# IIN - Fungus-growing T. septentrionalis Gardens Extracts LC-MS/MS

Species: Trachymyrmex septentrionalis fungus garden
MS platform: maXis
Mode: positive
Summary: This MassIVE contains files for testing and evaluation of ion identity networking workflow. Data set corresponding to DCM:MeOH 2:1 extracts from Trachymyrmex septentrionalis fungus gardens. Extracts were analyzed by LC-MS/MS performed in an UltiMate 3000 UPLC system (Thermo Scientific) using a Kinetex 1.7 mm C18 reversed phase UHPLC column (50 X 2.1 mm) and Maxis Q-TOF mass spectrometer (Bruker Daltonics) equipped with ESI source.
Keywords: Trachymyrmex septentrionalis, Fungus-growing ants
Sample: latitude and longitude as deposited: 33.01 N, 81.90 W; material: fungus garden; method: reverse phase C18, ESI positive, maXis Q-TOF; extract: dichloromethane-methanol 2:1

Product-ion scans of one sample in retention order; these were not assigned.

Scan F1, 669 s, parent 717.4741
strong (>30%): 195.0041
medium (5-30%): 124.9330 164.0113 178.9739 293.2029 461.2177 478.2213 483.3071 521.4578 545.4460 570.2958 576.9628 623.5018 671.4496

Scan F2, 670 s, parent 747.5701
strong (>30%): 745.5637 747.5640
medium (5-30%): 194.9994 521.3181 523.3219 633.4272 634.4198 635.4579 744.4951 744.5815
weak (<5%): 161.1374 460.2333 634.4957 662.7794

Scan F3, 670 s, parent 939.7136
strong (>30%): 939.7043
medium (5-30%): 266.0638 283.2495 311.2848 321.0963 369.1257 699.5434 937.5749
weak (<5%): 283.0961 312.2796 327.3061 701.4361 773.4989 854.9470

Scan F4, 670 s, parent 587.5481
strong (>30%): 587.5497
medium (5-30%): 96.0766 112.1058 132.9808 167.9918 237.0021 301.1349 302.2689 501.9889 504.4508 519.3221 584.5006 584.5299 585.5126

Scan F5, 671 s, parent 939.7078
strong (>30%): 939.7082
weak (<5%): 395.1400 421.2164 530.9713 563.1926 587.5428 622.3440 689.5292 712.4189 870.6769 880.6584 904.6361 936.6217 936.7181

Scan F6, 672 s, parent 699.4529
strong (>30%): 699.4573
medium (5-30%): 164.0036
weak (<5%): 121.0028 145.9902 205.2042 279.0698 373.2112 395.1608 535.4901 536.4952 561.3141 582.3486 696.4235 696.5999

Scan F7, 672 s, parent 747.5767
strong (>30%): 745.5612 747.5746
medium (5-30%): 195.0070 318.2439 406.2241 522.3110 523.3037 615.3014 633.4284 634.4580 635.4416 636.4604
weak (<5%): 346.2896 504.3015

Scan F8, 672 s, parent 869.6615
strong (>30%): 869.6652
medium (5-30%): 253.0896 283.2611 867.6357
weak (<5%): 196.0161 245.0028 247.2041 348.1331 349.2059 361.1492 427.2583 853.7595 865.5991 867.5614

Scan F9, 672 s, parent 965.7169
strong (>30%): 965.7280
medium (5-30%): 167.0622 229.1959 437.0573
weak (<5%): 309.2736 349.1030 541.3569 599.9418 668.5032 735.5150 747.5667 931.1184 932.7355 963.7517

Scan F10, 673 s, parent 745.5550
strong (>30%): 633.4338 745.5623
medium (5-30%): 195.0094 409.1745 503.3037 521.3118 634.4543 635.4312 635.4605 636.4600 725.8038 742.5705 743.5692
weak (<5%): 725.8708

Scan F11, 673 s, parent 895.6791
strong (>30%): 895.6860
medium (5-30%): 237.2121 310.2870 333.1953 822.8923 853.5777 853.6234 854.6218 893.9497
weak (<5%): 215.1272 283.2566 293.0521 466.2966 530.3895

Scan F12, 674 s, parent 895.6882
strong (>30%): 895.6755
weak (<5%): 173.1557 175.9995 217.1175 218.1248 251.1401 291.1413 310.2849 574.2878 613.4290 853.6282 854.5902 881.5183 893.2739

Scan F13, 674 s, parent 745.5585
strong (>30%): 745.5629
medium (5-30%): 194.9993 325.2813 409.1964 459.3167 521.3035 633.4364 634.4318 635.4495 679.4782 701.4771 725.5055 742.5469 743.5186

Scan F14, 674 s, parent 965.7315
strong (>30%): 965.7255
medium (5-30%): 309.2889 350.9207 379.9029
weak (<5%): 556.7634 605.0572 615.4919 702.3838 797.3561 850.3986 895.7763 900.2400 959.6553 961.7484

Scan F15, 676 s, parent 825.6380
strong (>30%): 825.6323
medium (5-30%): 141.0529 301.0627 587.4761 687.5192 821.6766 822.2253 822.5721 822.8970 823.2252 823.4851 823.5599 823.8737 823.9034

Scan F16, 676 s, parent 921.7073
strong (>30%): 259.1189 309.2653 319.2196 363.0886 409.0137 533.3326 535.3719 591.5367 705.4897 820.9860 873.4161 918.7088 919.7109 920.1462

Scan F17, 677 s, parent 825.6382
strong (>30%): 825.6407
medium (5-30%): 822.2324 822.5451 822.8885 823.4442 823.4951 823.6694
weak (<5%): 158.9051 205.1614 261.1921 573.4745 649.4409 759.5697 822.6618

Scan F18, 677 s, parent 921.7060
strong (>30%): 921.7079
medium (5-30%): 175.1330 319.2155 356.0476 389.2278 487.2760 697.4536 841.9096 872.7465 919.3566
weak (<5%): 189.0130 309.3207 639.5030 761.5121

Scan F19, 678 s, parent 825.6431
strong (>30%): 106.0393 279.1442 284.2440 387.0068 480.3128 821.4762 822.1636 822.2056 822.5517 822.8717 822.8994 823.5073 823.5518 823.9207

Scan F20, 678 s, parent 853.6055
strong (>30%): 851.6501
medium (5-30%): 547.3701 776.6769 851.5193 851.7147
weak (<5%): 237.2036 359.0228 451.3465 496.8281 714.4808 717.5029 786.5161 816.6805 850.7612

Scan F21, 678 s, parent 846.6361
strong (>30%): 309.2695 846.6465
medium (5-30%): 135.1227 183.0803 279.0982 282.2402 299.1330 456.3063 605.3552 734.5385 803.5421 843.6816 844.4832 844.9388

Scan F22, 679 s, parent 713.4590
strong (>30%): 192.9552 194.9994 711.4194 711.4708
medium (5-30%): 164.0061 176.9865 198.9736 251.2347 301.1537 479.2444 551.4916 553.4980 671.4261 711.3101

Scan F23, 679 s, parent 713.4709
strong (>30%): 125.0873 132.9859 156.9400 195.0101 198.9724 244.0827 249.0823 281.0347 337.2195 399.2254 419.2315 545.4329 641.5347 711.4808

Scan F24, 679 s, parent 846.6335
strong (>30%): 158.9733 175.0075 218.0202 254.8587 283.2625 284.2720 294.0588 309.2794 310.3073 705.8215 734.5074 822.8041 844.0364 844.1395

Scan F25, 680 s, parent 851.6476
strong (>30%): 851.6597
medium (5-30%): 849.4301
weak (<5%): 173.0747 192.0055 283.2420 283.2737 284.2688 285.0401 569.4281 721.4370 792.3763 847.6420 848.6271 849.5787

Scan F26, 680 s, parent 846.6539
strong (>30%): 116.0579 125.0958 149.0923 283.2682 285.2909 309.2701 705.5120 843.5595
medium (5-30%): 214.0170 283.3010 424.4438 577.4671 667.4135 713.4358

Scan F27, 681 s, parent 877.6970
strong (>30%): 147.1116 158.9482 195.0625 216.0134 310.2590 677.5281 681.9583 708.3904 743.0385 771.0408 807.2962 815.6683 874.1014 875.7519

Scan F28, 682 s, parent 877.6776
strong (>30%): 877.6906
medium (5-30%): 391.0400 611.4083
weak (<5%): 167.9987 186.1153 436.2753 541.1160 705.5122 739.4485 762.6145 774.9872 848.2087 874.4798 876.0325

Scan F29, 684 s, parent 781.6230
strong (>30%): 120.9693 123.1146 190.9716 283.3080 392.9950 455.2191 554.3453 696.9321 713.5363 713.6581 725.4189 726.1100 734.0252 763.9409

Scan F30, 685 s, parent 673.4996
strong (>30%): 605.5137 606.4875 606.5328
medium (5-30%): 163.9922 270.1558 301.2035 391.1650 573.5056 607.4933 607.5327 608.5107 652.4623 670.6360 671.5915

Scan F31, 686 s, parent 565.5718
strong (>30%): 282.2716 310.3068 311.3080
medium (5-30%): 156.0617 199.1514 281.2795 281.3069 283.2683 284.2767 299.3051 309.3161 312.3254 327.3367 516.3370

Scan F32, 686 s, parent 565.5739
strong (>30%): 282.2780 310.3116
medium (5-30%): 281.2989 283.2903 299.3024 309.3204 311.3195 327.3352 328.3369
weak (<5%): 101.0796 165.0276 299.2627 563.3576 565.5758

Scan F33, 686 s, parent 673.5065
strong (>30%): 605.5032 606.4968
medium (5-30%): 208.9982 391.2292 399.9501 534.2130 587.4846 587.5460 588.5052 589.5700 605.6161 607.5286 607.5850 673.5003

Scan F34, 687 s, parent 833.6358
strong (>30%): 164.0187 168.0100 223.0833 250.9384 428.2953 587.4745 707.5308 766.6269 791.2114 803.5413 811.8122 831.0435 831.4810 831.6331

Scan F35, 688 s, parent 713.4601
strong (>30%): 713.4657
medium (5-30%): 95.0791 121.9654 158.9714 177.0188 194.9934 327.3010 440.1374 448.2394 549.5860 561.3799 711.3101 711.3937 711.4432

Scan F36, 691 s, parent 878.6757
strong (>30%): 296.9878 315.0597 368.9132 377.1928 479.2921 548.4804 601.0966 664.3212 724.4684 725.5126 795.3935 829.4471 841.9446 875.1445

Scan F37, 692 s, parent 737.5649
strong (>30%): 97.0019 109.0966 198.9861 313.2036 325.1281 453.2377 461.1641 567.4254 605.5220 691.4301 691.4775 691.5081 691.5533 692.4841

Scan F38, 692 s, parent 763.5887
strong (>30%): 763.5983
medium (5-30%): 205.0511 218.1203 309.1546 679.9590 725.5190 731.4434 731.5220 732.4244 732.4698 732.5192 760.5649 761.5502 761.6347

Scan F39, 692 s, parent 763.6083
strong (>30%): 763.6040
medium (5-30%): 725.4589 731.5058 731.5594 761.5883
weak (<5%): 181.0985 350.7158 392.0267 451.1720 505.3339 692.3522 695.4213 732.4952 745.5178

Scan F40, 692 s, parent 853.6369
strong (>30%): 853.6335
medium (5-30%): 165.1166 500.8420 713.4634 849.6503 851.5201 851.5573 851.6442
weak (<5%): 117.9637 520.2516 542.2317 706.4773 714.4980 773.5757

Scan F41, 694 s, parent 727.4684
strong (>30%): 725.4961 725.8298 727.4737
medium (5-30%): 121.1061 194.9951 198.9684 214.0288 657.3796 685.4420 686.4177 708.4084 724.7256 725.4243 725.5706

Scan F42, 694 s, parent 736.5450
strong (>30%): 453.2235 565.3449 691.4716 692.5184
medium (5-30%): 179.0505 185.0792 187.1152 409.1804 551.3442 566.3355 567.3389 579.3699 692.4742 693.4956

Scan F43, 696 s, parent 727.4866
strong (>30%): 725.4684 725.8566 727.4890
medium (5-30%): 151.1475 158.9795 176.9842 195.0190 206.0260 219.0783 228.9352 312.2628 559.4404 704.5330 725.5748

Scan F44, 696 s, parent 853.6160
strong (>30%): 853.6130
medium (5-30%): 163.1107 165.1074 284.0493 403.3615 550.2491 674.5133 713.4571 715.4880 788.3618 809.9905 825.4575 850.6146 851.6146

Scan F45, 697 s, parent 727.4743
strong (>30%): 725.4437 725.5023 727.4664
medium (5-30%): 123.1049 151.9854 195.0090 196.0329 198.9881 465.2618 685.4327 722.6047 724.8151 725.2075 725.8317

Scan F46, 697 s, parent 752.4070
strong (>30%): 709.3831 710.3774 711.3744 713.4635
medium (5-30%): 453.2160 580.3636 691.4685 691.5010 695.3220 712.3718 713.3702 714.4080 714.4626
weak (<5%): 198.9740

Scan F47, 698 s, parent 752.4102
strong (>30%): 709.3640 710.3660 711.3665 713.4581
medium (5-30%): 453.2288 691.4545 691.4977 711.2607 712.3228 712.3871 712.4347 713.4179 714.4583
weak (<5%): 715.4659

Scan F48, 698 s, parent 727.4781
strong (>30%): 175.0220 191.0152 195.0046 198.9558 198.9753 198.9948 506.3746 586.4803 725.1490 725.4323 725.5245 725.7635
medium (5-30%): 449.2920 640.4637

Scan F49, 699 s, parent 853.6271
strong (>30%): 713.4805 853.6222
medium (5-30%): 109.1078 165.0969 299.0428 371.2648 680.9947 698.8944 714.4517 715.4971 723.5897 794.5090 851.2753 851.6046

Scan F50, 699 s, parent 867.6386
strong (>30%): 327.0952 345.1178 467.2438 602.5654 627.5594 698.4811 716.6057 729.1188 818.2911 865.5107 865.6472 865.7373 865.7788 865.8272

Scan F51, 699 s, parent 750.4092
strong (>30%): 709.4070 710.4045 711.4025
medium (5-30%): 712.4123 713.5032
weak (<5%): 579.3798 581.4090 691.5031 692.5116 693.3358 694.3674 705.5280 709.2947 713.3563

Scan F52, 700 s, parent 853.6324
strong (>30%): 853.6381
medium (5-30%): 175.0231 214.0916 319.2010 343.0933 509.0513 541.4036 618.4011 709.4749 714.4985 727.4722 785.2309 849.6149 851.6022

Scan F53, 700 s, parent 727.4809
strong (>30%): 727.4779
medium (5-30%): 174.9409 175.1447 194.9836 195.0001 198.9775 217.9595 685.4461 724.8516 725.1457 725.3918 725.4771 725.5186 725.8396

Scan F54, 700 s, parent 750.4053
strong (>30%): 709.3893 710.3784 711.3939 711.4354
medium (5-30%): 691.5026 705.5129 709.3134 711.3047 711.3574 712.3585 712.4260 713.3758 713.4772 713.5621

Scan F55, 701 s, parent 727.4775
strong (>30%): 727.4672
medium (5-30%): 120.9709 137.0805 195.0076 198.9806 252.2841 353.2665 685.4424 724.8715 725.4272 725.4838
weak (<5%): 183.0808 496.2809 725.8951

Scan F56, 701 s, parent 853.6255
strong (>30%): 159.0061 202.9825 332.0322 356.0727 462.3691 643.3839 643.4433 679.3455 713.4895 714.4695 719.6184 784.6077 850.8785 851.5285

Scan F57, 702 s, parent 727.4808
strong (>30%): 727.4843
medium (5-30%): 685.4396 724.8235 725.1443 725.3821 725.4202 725.4919 725.5306
weak (<5%): 125.0400 219.1995 243.1267 585.4553 724.2466 725.1882

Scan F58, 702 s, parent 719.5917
strong (>30%): 177.0003 195.0121
medium (5-30%): 186.0006 216.9844 277.0528 342.1567 427.2469 453.2096 523.4772 548.4568 579.3708 716.4739 716.9669 717.3746

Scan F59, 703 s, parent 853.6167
strong (>30%): 853.6193
medium (5-30%): 127.0836 133.0762 146.1118 201.0402 292.0180 313.2106 345.1338 367.1264 398.3863 667.4465 713.4819 714.4661 851.4881

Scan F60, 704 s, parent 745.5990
strong (>30%): 115.9930 194.0052 194.9889 195.0178 201.0121 351.7039 401.2108 410.0847 571.4946 578.3334 710.2697 737.4870 742.1180 743.5359
